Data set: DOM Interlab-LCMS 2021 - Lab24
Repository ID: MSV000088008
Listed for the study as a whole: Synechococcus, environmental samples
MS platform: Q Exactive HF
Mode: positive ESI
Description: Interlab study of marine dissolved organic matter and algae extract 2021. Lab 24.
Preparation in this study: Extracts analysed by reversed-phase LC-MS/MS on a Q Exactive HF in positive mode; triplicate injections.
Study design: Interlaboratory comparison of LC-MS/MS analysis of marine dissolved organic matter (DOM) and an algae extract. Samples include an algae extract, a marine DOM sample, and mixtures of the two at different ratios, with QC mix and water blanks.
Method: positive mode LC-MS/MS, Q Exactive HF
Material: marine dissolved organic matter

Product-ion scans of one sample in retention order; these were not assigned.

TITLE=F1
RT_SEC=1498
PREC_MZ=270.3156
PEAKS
(72.0851 45)
(161.1325 55)
(218.7500 110)
(270.3158 1000)

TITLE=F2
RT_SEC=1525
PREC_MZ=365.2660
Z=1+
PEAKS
(52.0796 66)
(61.0607 54)
(62.0496 56)
(69.0964 65)
(146.1644 75)
(154.1648 68)
(334.9687 73)
(365.2661 1000)

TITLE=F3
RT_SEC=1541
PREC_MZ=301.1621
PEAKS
(59.0471 54)
(59.9785 56)
(216.1563 204)
(216.1687 113)
(238.3026 64)
(255.1572 58)
(286.0463 75)
(287.2202 70)
(301.1618 1000)

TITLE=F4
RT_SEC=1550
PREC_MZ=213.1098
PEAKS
(54.9604 55)
(67.9261 50)
(213.1100 1000)

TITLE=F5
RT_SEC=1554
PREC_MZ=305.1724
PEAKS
(54.0171 60)
(62.9423 64)
(69.9321 71)
(217.9360 274)
(259.8978 69)
(298.6801 73)
(305.1724 1000)

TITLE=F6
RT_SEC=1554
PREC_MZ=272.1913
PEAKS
(139.0544 45)
(207.9722 48)
(272.1912 1000)

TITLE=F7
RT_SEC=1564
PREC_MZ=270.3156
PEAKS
(73.0583 62)
(82.9292 51)
(91.8887 59)
(156.0919 53)
(158.1907 57)
(215.1832 119)
(215.1958 272)
(258.7364 56)
(270.3156 1000)

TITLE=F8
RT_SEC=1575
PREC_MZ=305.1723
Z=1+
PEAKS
(61.0535 54)
(77.9877 54)
(169.9905 74)
(198.9895 68)
(305.1728 1000)

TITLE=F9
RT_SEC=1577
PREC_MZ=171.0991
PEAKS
(69.0700 62)
(83.0855 73)
(89.0709 44)
(93.0696 39)
(111.0443 54)
(111.0805 37)
(125.0963 61)
(135.1167 40)
(153.0911 86)
(171.0993 1000)

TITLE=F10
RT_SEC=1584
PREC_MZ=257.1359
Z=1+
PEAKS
(53.0042 45)
(71.0451 47)
(196.0583 50)
(214.2143 45)
(257.1362 1000)

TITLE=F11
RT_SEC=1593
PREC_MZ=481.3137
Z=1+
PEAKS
(248.0292 71)
(385.2086 68)
(399.8505 75)
(421.2915 249)
(481.3139 1000)

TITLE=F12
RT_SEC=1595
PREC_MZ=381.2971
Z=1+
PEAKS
(69.0700 111)
(81.0701 68)
(83.0855 71)
(95.0856 157)
(97.1013 93)
(109.1016 58)
(265.2525 119)
(304.1723 140)
(357.9057 50)
(381.2995 1000)

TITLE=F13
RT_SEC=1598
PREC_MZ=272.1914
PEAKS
(62.0835 52)
(80.0703 63)
(152.9597 62)
(229.8829 84)
(272.1908 1000)

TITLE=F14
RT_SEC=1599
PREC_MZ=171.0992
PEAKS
(69.0702 55)
(83.0855 111)
(89.0711 98)
(93.0702 60)
(111.0803 91)
(125.0959 69)
(135.8591 52)
(153.0913 125)
(153.1276 61)
(171.0992 1000)

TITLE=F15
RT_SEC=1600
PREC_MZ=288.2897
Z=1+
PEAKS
(106.0863 110)
(141.0741 47)
(288.2899 1000)

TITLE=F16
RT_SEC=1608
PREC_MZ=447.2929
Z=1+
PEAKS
(85.9494 44)
(145.1512 51)
(149.0235 98)
(217.9674 142)
(278.9665 61)
(295.8804 51)
(304.1721 101)
(349.2005 59)
(379.2807 53)
(447.2930 1000)

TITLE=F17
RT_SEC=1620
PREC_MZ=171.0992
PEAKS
(69.0700 75)
(83.0855 78)
(89.0711 99)
(93.0700 64)
(107.0856 60)
(111.0806 66)
(125.0961 71)
(153.0910 93)
(154.0863 74)
(171.0993 1000)

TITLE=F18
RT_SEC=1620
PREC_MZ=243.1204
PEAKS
(73.9376 45)
(87.0383 50)
(141.0593 54)
(149.1922 48)
(158.8755 60)
(169.9959 64)
(189.1628 61)
(201.9022 58)
(218.9385 143)
(243.1207 1000)

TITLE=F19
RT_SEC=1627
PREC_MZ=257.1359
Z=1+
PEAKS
(71.9102 31)
(89.9320 36)
(138.1597 32)
(148.8386 29)
(209.2590 34)
(216.0349 31)
(223.9315 35)
(228.8914 33)
(257.1362 1000)

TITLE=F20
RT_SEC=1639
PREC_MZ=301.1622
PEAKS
(95.1098 55)
(225.7435 55)
(239.7268 57)
(239.7966 59)
(255.1568 72)
(301.1619 1000)

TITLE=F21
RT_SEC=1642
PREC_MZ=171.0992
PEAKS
(69.0699 84)
(83.0856 120)
(83.0885 63)
(91.9008 65)
(105.8453 74)
(111.0802 101)
(125.0958 76)
(135.1170 84)
(153.0914 71)
(171.0994 1000)

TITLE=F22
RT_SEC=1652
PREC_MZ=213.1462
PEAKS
(110.1456 37)
(121.1014 37)
(132.0473 41)
(141.8987 39)
(213.1465 1000)

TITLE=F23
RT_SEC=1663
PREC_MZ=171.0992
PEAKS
(69.0701 92)
(83.0859 64)
(84.9715 56)
(89.0711 63)
(93.0699 79)
(111.0804 80)
(153.1754 66)
(154.0869 64)
(162.1465 57)
(171.0992 1000)

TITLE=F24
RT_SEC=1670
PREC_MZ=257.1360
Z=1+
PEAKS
(111.1472 58)
(128.9117 69)
(138.1293 56)
(257.1364 1000)

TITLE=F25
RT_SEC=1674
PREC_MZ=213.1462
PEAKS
(57.0302 21)
(58.9002 19)
(58.9743 17)
(77.9075 18)
(121.1012 34)
(153.0915 27)
(162.1793 25)
(189.8922 21)
(213.1464 1000)

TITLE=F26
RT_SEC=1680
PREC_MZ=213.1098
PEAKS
(61.0195 43)
(113.8891 45)
(121.0079 50)
(131.1175 50)
(213.1099 1000)

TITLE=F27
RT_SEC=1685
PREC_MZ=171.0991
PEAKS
(52.0218 46)
(69.0701 82)
(71.8828 48)
(111.0442 59)
(111.0807 67)
(125.0965 79)
(136.8672 52)
(147.1685 48)
(153.0911 88)
(171.0992 1000)

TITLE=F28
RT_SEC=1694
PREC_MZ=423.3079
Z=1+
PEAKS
(64.9720 58)
(179.8666 76)
(195.9142 66)
(215.7575 149)
(215.7700 223)
(304.1726 210)
(423.3081 1000)

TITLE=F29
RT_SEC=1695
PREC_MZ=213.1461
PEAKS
(67.9005 30)
(114.8582 33)
(153.0908 44)
(213.1462 1000)

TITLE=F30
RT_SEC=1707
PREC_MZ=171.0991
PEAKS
(69.0700 97)
(78.9927 50)
(83.0855 115)
(89.0709 85)
(111.0803 55)
(125.0962 84)
(153.0911 78)
(154.0862 120)
(171.0992 1000)
